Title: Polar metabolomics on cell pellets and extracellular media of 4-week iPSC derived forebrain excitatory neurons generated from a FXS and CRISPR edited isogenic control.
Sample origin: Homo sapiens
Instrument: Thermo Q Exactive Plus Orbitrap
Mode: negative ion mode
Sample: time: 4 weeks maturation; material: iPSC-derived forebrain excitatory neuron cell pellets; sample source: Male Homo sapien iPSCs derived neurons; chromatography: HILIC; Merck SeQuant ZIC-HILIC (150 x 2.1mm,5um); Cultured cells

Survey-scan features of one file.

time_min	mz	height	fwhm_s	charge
7.59	350.031	1.1e5	10	-
7.59	108.056	1.1e5	9	-
7.59	218.103	8.6e4	11	-
7.59	330.003	8.3e4	9	-
7.59	113.060	7.8e4	13	-
7.59	199.097	6.9e4	14	-
7.59	312.172	6.3e4	36	-
7.59	257.116	6.2e4	9	-
7.59	100.003	5.8e4	7	-
7.59	352.028	5.8e4	10	-
7.60	293.076	1.2e5	11	-
7.60	549.176	7.1e4	9	-
7.60	311.033	6.1e4	9	-
7.62	187.061	3.6e5	9	-
7.62	124.051	3.4e5	17	-
7.62	118.091	2.4e5	10	-
7.62	110.024	2.2e5	90	-
7.62	300.002	2.1e5	14	1
7.62	185.082	1.9e5	13	-
7.62	210.983	1.8e5	21	-
7.62	228.089	1.8e5	6	-
7.62	323.099	1.7e5	7	-
7.62	135.055	1.7e5	10	-
7.62	211.083	1.6e5	20	-
7.62	123.019	1.4e5	17	-
7.62	151.050	1.3e5	14	-
7.62	318.013	1.3e5	13	-
7.62	255.100	1.2e5	4	-
7.62	243.083	1.2e5	18	-
7.62	140.983	1.2e5	6	-
7.62	239.105	1.1e5	7	-
7.62	96.008	1.1e5	21	-
7.62	243.100	1.1e5	8	-
7.62	232.083	1.0e5	10	-
7.62	155.035	1.0e5	7	-
7.62	213.077	1.0e5	21	-
7.62	331.002	9.8e4	9	-
7.62	226.073	9.7e4	6	-
7.62	251.105	9.5e4	4	-
7.62	215.056	9.2e4	6	-
